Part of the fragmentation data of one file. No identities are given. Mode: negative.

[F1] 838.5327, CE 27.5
# mz Int.
61.9884 1000

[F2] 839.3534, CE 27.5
# mz Int.
116.9287 1000
99.9259 141
117.9288 58

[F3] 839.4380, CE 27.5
# mz Int.
345.1709 1000
330.1476 361
137.0245 295
346.1742 121
138.0327 79
109.0297 66
125.0246 46
149.0609 42
331.1508 42

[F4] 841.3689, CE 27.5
# mz Int.
116.9287 1000
99.9260 132
117.9288 59

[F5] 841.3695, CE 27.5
# mz Int.
116.9287 1000
99.9259 113
117.9288 56

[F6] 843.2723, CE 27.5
# mz Int.
563.1411 1000
284.0329 820
255.0300 456
227.0351 222
285.0389 159
564.1461 131
256.0348 70

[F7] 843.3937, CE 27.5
# mz Int.
82.9543 1000

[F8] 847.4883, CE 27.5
# mz Int.
80.9652 1000
847.4879 772
79.9574 224
94.9809 205
225.0077 141
164.9861 103
71.0138 91
78.9859 83
148.9915 64
152.9864 59
134.9758 58
106.9807 44
85.0294 42
122.9758 38
87.0088 33

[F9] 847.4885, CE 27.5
# mz Int.
847.4890 1000
80.9652 390
94.9810 107
225.0085 82
79.9576 81
164.9871 50
71.0139 48
134.9759 47
148.9925 45
152.9860 35
590.9968 33
454.9199 30
460.9316 27
104.0572 26

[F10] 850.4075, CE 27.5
# mz Int.
61.9883 1000

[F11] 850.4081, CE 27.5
# mz Int.
61.9883 1000

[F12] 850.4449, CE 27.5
# mz Int.
61.9883 1000

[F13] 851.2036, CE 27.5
# mz Int.
417.0829 1000
284.0327 585
255.0301 551
285.0401 503
227.0351 378
418.0867 146
256.0357 78
286.0443 47
145.0298 39
228.0390 33

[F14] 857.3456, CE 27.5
# mz Int.
191.0562 1000
337.0930 216
85.0295 63
192.0594 44
93.0346 36

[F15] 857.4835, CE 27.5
# mz Int.
277.2166 1000
307.1911 465
803.4941 339
325.2039 257
88.9883 247
796.9585 241
536.6283 236
114.8872 223
235.0811 210
128.9212 204
187.0153 194
278.2223 185

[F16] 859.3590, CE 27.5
# mz Int.
116.9287 1000
115.9209 561
99.9260 351
859.3577 314
226.9652 160
96.9604 97
182.9755 95
117.9294 50
169.9315 48
453.3370 45
98.9561 37
184.9555 33
405.0135 31

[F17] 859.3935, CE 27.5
# mz Int.
82.9542 1000
469.3320 65
66.9593 33

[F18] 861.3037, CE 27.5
# mz Int.
191.0563 1000
337.0931 227
85.0296 65
192.0598 42
93.0346 38

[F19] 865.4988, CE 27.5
# mz Int.
865.5046 1000
80.9653 925
225.0080 365
228.7682 232
494.3633 216
545.8987 210

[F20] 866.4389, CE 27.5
# mz Int.
61.9883 1000

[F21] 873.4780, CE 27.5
# mz Int.
96.9603 1000
309.2089 509
469.3342 174
197.1187 171
125.0246 151
116.9285 149
310.2097 127
61.9882 115
552.7963 109
488.4856 108
705.0132 106
326.3223 102
764.0513 101
555.8052 100
650.4283 93
169.7977 92

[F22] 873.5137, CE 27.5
# mz Int.
341.2351 1000
853.2443 894
500.6014 863
90.1250 817
188.8342 803
552.2893 793
145.1694 697
236.0603 672

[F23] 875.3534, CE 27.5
# mz Int.
116.9287 1000
115.9209 496
99.9259 361
875.3530 318
96.9602 126
226.9654 121
182.9755 70
117.9287 53
405.0131 47
161.0456 44
98.9558 37
169.9319 35
100.9337 32
387.0049 31

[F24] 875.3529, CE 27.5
# mz Int.
116.9287 1000
115.9209 530
99.9259 382
875.3524 254
96.9602 205
226.9654 138
182.9756 79
98.9560 70
117.9293 40
169.9313 36

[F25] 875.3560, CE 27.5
# mz Int.
163.0402 1000
119.0504 511
337.0931 429
191.0562 265
164.0438 52
173.0455 48
338.0974 41

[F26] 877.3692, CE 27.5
# mz Int.
116.9287 1000
115.9209 546
99.9259 370
96.9602 308
877.3690 296
226.9652 138
98.9562 109
182.9751 86
471.3484 53
125.0246 46
88.9881 45
117.9287 41
841.3413 40
61.9883 39
405.0142 32

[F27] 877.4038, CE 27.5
# mz Int.
235.1704 1000
877.4058 834
555.1883 594
641.2238 259
481.1507 174
642.2247 154
572.1520 141
556.1913 135
586.1667 108
61.9883 96
495.1726 94
99.0457 84
541.9530 74
758.0588 74
236.1740 73
228.7874 71
345.2844 71
311.2585 70

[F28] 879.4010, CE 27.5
# mz Int.
681.3706 1000
682.3740 232
663.3613 81
71.0139 64
519.3165 57
501.3069 49
339.2542 39
101.0245 35
357.2638 32

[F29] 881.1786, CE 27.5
# mz Int.
433.0777 1000
300.0276 724
301.0352 692
271.0248 391
255.0301 236
151.0039 140
434.0808 122
447.0927 85
243.0296 76
227.0347 67
178.9989 62
302.0394 55
284.0331 53
272.0290 38

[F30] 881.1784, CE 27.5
# mz Int.
433.0776 1000
300.0277 810
271.0250 368
255.0302 221
301.0348 219
434.0816 115
243.0301 79
447.0946 77
284.0325 51
227.0362 49
151.0038 48

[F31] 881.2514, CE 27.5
# mz Int.
275.0927 1000
134.0376 311
449.1460 302
231.1027 262
683.3863 216
133.0297 174
162.0325 101
276.0963 96
177.0196 92
173.0456 81
135.0456 80
178.0269 73
431.0958 52
105.0347 51
665.3796 45
93.0347 44
284.0330 44
285.0396 43

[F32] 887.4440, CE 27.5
# mz Int.
239.1653 1000
240.1686 77
209.1546 49

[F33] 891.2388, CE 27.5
# mz Int.
441.1227 1000
96.9602 504
167.0020 258
79.9574 179
95.9525 131
442.1263 110
110.9759 49
426.0998 38
136.9915 33

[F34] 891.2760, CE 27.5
# mz Int.
441.1226 1000
96.9602 543
167.0021 275
79.9575 203
95.9524 158
442.1258 120
110.9759 54
136.9916 44
426.0992 39

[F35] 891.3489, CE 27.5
# mz Int.
116.9287 1000
115.9209 524
96.9602 374
99.9259 350
891.3481 251
226.9655 133
98.9561 119
182.9756 76
169.9317 47
855.3248 43
117.9291 41
100.9337 33

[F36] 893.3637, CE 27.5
# mz Int.
116.9287 1000
115.9209 498
99.9259 364
96.9602 262
893.3650 224
226.9655 116
98.9560 114
182.9753 77
117.9289 60
100.9337 38
169.9310 38
141.9359 31

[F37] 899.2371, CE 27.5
# mz Int.
609.1462 1000
300.0278 686
271.0250 375
301.0347 258
255.0300 178
610.1487 164
151.0038 68
243.0298 64
272.0303 41
178.9986 31

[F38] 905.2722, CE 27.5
# mz Int.
463.0886 1000
300.0276 676
271.0249 364
301.0348 290
441.1770 255
255.0299 170
464.0914 111
151.0038 73
243.0295 73
71.0139 52
89.0244 37
178.9986 36
101.0244 32
272.0294 32

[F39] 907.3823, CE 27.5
# mz Int.
223.0612 1000
208.0378 378
149.0245 309
385.1143 240
164.0480 235
193.0142 143
179.0715 95
152.0117 60
163.0403 52
224.0648 50
121.0296 43

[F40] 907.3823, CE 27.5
# mz Int.
223.0612 1000
208.0378 378
149.0245 309
385.1143 240
164.0480 235
193.0142 143
179.0715 95
152.0117 60
163.0403 52
224.0648 50
121.0296 43

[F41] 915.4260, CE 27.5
# mz Int.
463.0886 1000
300.0277 508
271.0249 400
301.0341 131
464.0919 113
243.0298 82
272.0300 40
151.0037 38
226.0274 38
254.0222 38
255.0297 38
69.0577 36

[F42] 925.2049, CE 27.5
# mz Int.
447.0932 1000
300.0277 615
301.0350 447
271.0248 319
255.0300 162
448.0962 123
151.0038 108
243.0303 76
477.1046 65
178.9989 55
314.0432 41
302.0385 37
272.0284 32

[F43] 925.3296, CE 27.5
# mz Int.
134.0375 1000
729.2557 719
193.0507 701
150.0324 577
165.0558 474
175.0401 383
160.0167 343
178.0274 310
149.0610 205
149.0247 168
135.0456 163
357.1350 139
195.0664 137
730.2570 126
179.0349 125
137.0246 122
132.0220 110
133.0298 110

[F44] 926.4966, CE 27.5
# mz Int.
71.3128 1000
103.0151 960
530.5267 913
82.8499 804
123.5309 785
112.0920 729

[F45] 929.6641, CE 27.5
# mz Int.
453.3375 1000
929.6653 720
454.3416 118

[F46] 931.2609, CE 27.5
# mz Int.
463.0887 1000
300.0277 717
323.1249 576
271.0250 417
301.0347 355
189.0670 242
467.1647 231
305.1143 183
255.0300 179
464.0930 109
161.0721 108
191.0564 106
203.0828 103
365.1352 103
175.0878 88
151.0037 81
243.0302 75
293.1030 56

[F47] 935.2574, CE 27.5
# mz Int.
549.1253 1000
284.0328 735
255.0301 534
227.0351 288
285.0391 152
223.0977 148
550.1282 128
179.1080 96
385.1519 63
256.0354 50

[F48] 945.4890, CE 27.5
# mz Int.
413.2007 1000
96.9602 548
414.2040 105
125.0246 34

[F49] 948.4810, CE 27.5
# mz Int.
71.3184 1000
744.8549 743
292.9286 705
296.2717 643
167.4314 642
75.3763 630

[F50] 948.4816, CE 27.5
# mz Int.
71.3232 1000
219.3668 694
162.4063 659
86.2320 628
264.7557 623
95.5887 591
69.9215 586
134.7136 580

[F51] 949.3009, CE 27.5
# mz Int.
563.1409 1000
284.0328 873
223.0977 545
255.0300 544
179.1079 320
227.0351 277
385.1505 167
285.0390 143
564.1448 134
161.0974 91
256.0352 66
135.1183 60
89.0246 42
203.1079 31

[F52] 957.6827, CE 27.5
# mz Int.
487.3435 1000
488.3454 223
469.3307 194
489.2997 141
943.9390 62
867.3853 61
316.7433 60
649.7665 59
422.9260 52
183.8823 50
431.8310 49
94.0687 47

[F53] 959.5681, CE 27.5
# mz Int.
437.3064 1000
438.3095 127
379.2643 76
138.0689 66
69.0578 40

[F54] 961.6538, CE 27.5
# mz Int.
491.3142 1000
492.3192 156

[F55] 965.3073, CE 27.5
# mz Int.
269.0456 1000
579.1722 485
151.0038 120
223.0977 86
152.0117 79
270.0490 71
178.9987 62
580.1790 57
179.1079 52
107.0141 44
385.1534 40
125.0245 37
225.0557 37

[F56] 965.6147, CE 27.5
# mz Int.
437.3062 1000
438.3095 134
379.2642 74
138.0688 52

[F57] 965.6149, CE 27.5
# mz Int.
485.3277 1000
486.3315 132
71.0139 105
69.0361 65

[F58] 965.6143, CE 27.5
# mz Int.
485.3275 1000
486.3307 138

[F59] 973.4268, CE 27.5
# mz Int.
413.2007 1000
96.9602 632
414.2037 98

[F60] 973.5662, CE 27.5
# mz Int.
115.8454 1000
500.8425 979
111.1512 965
969.7999 962
238.8161 918

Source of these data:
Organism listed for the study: Schisandra chinensis
Instrument: Q Exactive
Title: Reference metabolome of Schisandra chinensis, several tissues, redundant spectra removed
